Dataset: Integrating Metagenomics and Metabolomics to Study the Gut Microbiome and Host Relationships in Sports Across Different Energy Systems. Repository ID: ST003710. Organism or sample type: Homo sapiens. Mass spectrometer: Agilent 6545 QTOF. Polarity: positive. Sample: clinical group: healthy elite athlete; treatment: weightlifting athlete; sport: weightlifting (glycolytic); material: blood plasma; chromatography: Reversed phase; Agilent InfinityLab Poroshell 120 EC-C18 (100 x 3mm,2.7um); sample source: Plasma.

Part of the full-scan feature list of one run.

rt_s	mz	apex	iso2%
827	848.548	1.3e3	-
828	386.233	5.7e3	-
828	445.332	3.4e3	-
828	391.188	3.0e3	-
828	577.407	2.2e3	-
828	816.640	1.7e3	-
828	675.509	1.3e3	-
828	838.554	1.3e3	-
829	514.377	2.6e3	-
829	617.475	2.4e3	-
829	627.536	1.6e3	-
829	346.009	1.5e3	-
829	866.516	1.5e3	-
829	878.464	1.3e3	-
830	449.363	5.8e3	-
830	489.356	3.7e3	-
830	84.946	1.8e3	-
830	922.465	1.4e3	-
830	702.539	1.3e3	-
831	100.957	5.9e3	-
831	820.615	2.1e3	-
831	798.596	2.1e3	-
831	459.307	2.0e3	-
831	766.626	1.5e3	-
831	132.102	1.2e3	-
832	421.331	3.6e3	-
832	794.523	1.6e3	-
832	125.000	1.4e3	-
832	890.532	1.2e3	-
833	456.406	6.0e3	-
833	388.395	4.2e3	-
833	253.253	2.8e3	-
833	502.322	2.1e3	-
833	277.217	2.0e3	-
833	754.573	1.9e3	-
833	475.341	1.8e3	-
833	389.342	1.8e3	-
833	508.396	1.5e3	-
833	317.270	1.4e3	-
833	559.473	1.4e3	-
833	473.324	1.3e3	-
834	300.291	7.4e3	-
834	507.272	5.8e3	-
834	523.247	3.5e3	-
834	299.259	2.5e3	-
834	115.964	2.5e3	-
834	636.467	1.8e3	-
834	171.102	1.5e3	-
834	593.475	1.4e3	-
834	298.366	1.3e3	-
834	818.565	1.3e3	-
834	658.510	1.2e3	-
835	620.495	8.5e3	-
835	467.373	4.3e3	-
835	429.338	2.8e3	-
835	503.316	2.5e3	-
835	448.350	2.3e3	-
835	279.094	2.1e3	-
835	781.616	1.9e3	-
835	482.385	1.8e3	-
835	750.502	1.8e3	-
835	931.495	1.5e3	-
835	762.642	1.4e3	-
835	792.640	1.4e3	-
836	531.367	4.7e3	-
836	483.369	3.2e3	-
836	488.344	2.4e3	-
836	249.186	2.2e3	-
836	718.585	1.5e3	-
836	177.128	1.5e3	-
836	477.318	1.5e3	-
836	405.338	1.3e3	-
836	291.232	1.2e3	-
836	799.600	1.2e3	-
837	536.408	5.8e3	-
837	521.420	3.0e3	-
837	846.540	1.7e3	-
837	570.456	1.2e3	-
838	478.330	3.4e3	-
838	920.453	2.3e3	-
838	621.499	2.2e3	-
838	409.333	2.1e3	-
838	407.337	1.8e3	-
838	823.538	1.6e3	-
838	828.553	1.6e3	-
839	479.371	5.8e3	-
839	820.527	5.5e3	-
839	733.608	2.5e3	-
839	706.476	2.0e3	-
839	482.419	1.8e3	-
839	513.356	1.8e3	-
839	504.343	1.6e3	-
839	473.363	1.5e3	-
839	393.321	1.5e3	-
839	392.314	1.3e3	-
839	517.390	1.2e3	-
839	628.376	1.2e3	-
840	537.412	2.6e3	-
840	781.591	2.6e3	-
840	717.556	2.4e3	-
840	529.349	2.2e3	-
840	575.390	1.7e3	-
840	860.505	1.7e3	-
840	764.559	1.7e3	-
840	59.931	1.6e3	-
840	824.552	1.4e3	-
840	856.583	1.4e3	-
840	814.572	1.3e3	-
841	509.382	5.2e3	-
841	428.338	3.9e3	-
841	450.320	3.4e3	-
841	501.394	2.9e3	-
841	283.264	2.4e3	-
841	135.117	2.3e3	-
841	87.937	1.8e3	-
841	718.571	1.8e3	-
841	907.495	1.7e3	-
841	910.513	1.7e3	-
841	468.389	1.2e3	-
842	865.488	1.4e3	-
842	923.492	1.3e3	-
843	194.118	4.5e3	-
843	118.967	2.1e3	-
843	386.399	1.4e3	-
843	584.489	1.3e3	-
844	129.091	8.0e3	-
844	135.081	7.3e3	-
844	77.039	7.0e3	-
844	107.086	7.0e3	-
844	109.065	6.9e3	-
844	169.086	6.8e3	-
844	187.097	4.7e3	-
844	87.081	4.4e3	-
844	57.070	4.3e3	-
844	141.091	4.2e3	-
844	251.128	4.2e3	-
844	81.070	4.1e3	-
844	69.070	4.0e3	-
844	117.055	3.9e3	-
844	247.133	3.8e3	-
844	217.159	3.7e3	-
844	123.081	3.6e3	-
844	99.081	3.5e3	-
844	99.044	3.4e3	-
844	57.034	3.3e3	-
844	103.039	3.3e3	-
844	93.070	3.2e3	-
844	83.086	3.1e3	-
844	120.057	3.1e3	-
844	102.091	3.1e3	-
844	97.065	3.0e3	-
844	55.055	2.8e3	-
844	91.055	2.8e3	-
844	625.397	2.6e3	-
844	187.112	2.6e3	-
844	150.113	2.6e3	-
844	117.091	2.4e3	-
844	115.039	2.2e3	-
844	543.343	2.2e3	-
844	273.185	2.2e3	-
844	662.449	1.9e3	-
844	67.054	1.9e3	-
844	143.107	1.7e3	-
844	195.121	1.6e3	-
844	131.085	1.6e3	-
845	746.569	3.9e3	-
845	544.362	3.5e3	-
845	117.070	2.5e3	-
845	141.113	1.6e3	-
845	158.154	1.2e3	-
845	207.175	2.0e3	-
846	281.051	8.1e3	-
846	371.101	5.4e3	-
846	772.616	4.7e3	-
846	223.170	3.0e3	-
846	505.344	1.7e3	-
847	449.362	8.2e3	-
847	447.347	7.0e3	-
847	431.353	5.0e3	-
847	702.538	3.6e3	-
847	618.419	2.4e3	-
847	437.327	2.1e3	-
847	383.205	1.7e3	-
847	415.357	1.7e3	-
847	517.390	1.3e3	-
848	490.360	3.9e3	-
848	299.259	3.7e3	-
848	263.237	3.4e3	-
848	441.358	2.8e3	-
848	482.383	2.4e3	-
848	726.548	1.4e3	-
848	764.522	1.3e3	-
849	497.326	3.4e3	-
849	344.263	2.5e3	-
849	805.612	2.1e3	-
849	577.407	1.8e3	-
849	824.650	1.7e3	-
849	393.320	1.6e3	-
849	886.522	1.5e3	-
850	74.938	2.2e3	-
